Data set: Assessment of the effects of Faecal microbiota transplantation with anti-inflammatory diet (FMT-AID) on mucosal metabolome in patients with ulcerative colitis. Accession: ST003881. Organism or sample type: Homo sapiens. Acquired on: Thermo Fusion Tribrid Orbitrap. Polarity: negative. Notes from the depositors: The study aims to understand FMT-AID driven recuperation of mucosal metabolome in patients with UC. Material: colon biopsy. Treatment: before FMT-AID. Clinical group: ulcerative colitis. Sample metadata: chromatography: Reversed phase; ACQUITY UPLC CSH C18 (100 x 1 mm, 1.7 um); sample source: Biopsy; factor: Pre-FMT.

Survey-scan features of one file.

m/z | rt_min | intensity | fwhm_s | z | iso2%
363.2154 | 10.44 | 1.1e5 | 7 | - | -
376.1555 | 10.44 | 7.1e4 | 5 | 1 | -
435.3593 | 10.44 | 5.2e4 | 7 | - | -
267.1967 | 10.44 | 2.8e4 | 14 | - | -
287.2229 | 10.44 | 1.9e4 | 11 | - | -
207.1027 | 10.44 | 1.7e4 | 28 | - | -
286.1849 | 10.44 | 1.6e4 | 9 | - | -
748.5692 | 10.44 | 1.5e4 | 55 | - | -
701.5135 | 10.44 | 1.3e4 | 7 | - | -
306.1172 | 10.47 | 4.0e4 | 7 | - | -
91.0125 | 10.47 | 2.3e4 | 11 | - | -
311.1795 | 10.47 | 1.3e4 | 27 | - | -
140.0352 | 10.47 | 8.5e3 | 11 | - | -
301.2175 | 10.50 | 1.0e5 | 7 | - | -
355.2047 | 10.50 | 6.7e4 | 7 | - | -
375.2389 | 10.50 | 3.5e4 | 14 | - | -
378.2419 | 10.50 | 2.3e4 | 12 | - | -
762.5661 | 10.50 | 1.4e4 | 34 | - | -
655.3604 | 10.53 | 9.7e4 | 7 | - | -
311.2229 | 10.53 | 6.0e4 | 9 | - | -
263.1655 | 10.53 | 1.3e4 | 12 | - | -
424.2472 | 10.56 | 1.0e5 | 11 | - | -
743.4131 | 10.56 | 9.1e4 | 9 | 1 | -
283.2281 | 10.56 | 2.1e4 | 18 | - | -
749.5831 | 10.56 | 1.3e4 | 32 | - | -
321.2113 | 10.56 | 9.3e3 | 21 | - | -
358.1450 | 10.59 | 4.2e4 | 7 | - | -
586.3155 | 10.59 | 3.9e4 | 9 | - | -
315.1968 | 10.59 | 3.5e4 | 7 | - | -
407.2570 | 10.59 | 3.4e4 | 20 | - | -
726.5644 | 10.59 | 3.3e4 | 7 | - | -
409.2724 | 10.59 | 2.1e4 | 14 | - | -
751.5309 | 10.59 | 1.4e4 | 28 | - | -
452.2870 | 10.59 | 1.1e4 | 25 | - | -
305.1760 | 10.62 | 5.7e4 | 16 | 1 | -
285.2437 | 10.62 | 4.8e4 | 11 | - | -
653.3449 | 10.62 | 2.9e4 | 7 | - | -
422.3278 | 10.62 | 2.3e4 | 7 | - | -
566.2501 | 10.62 | 1.2e4 | 11 | - | -
461.2545 | 10.62 | 1.0e4 | 7 | - | -
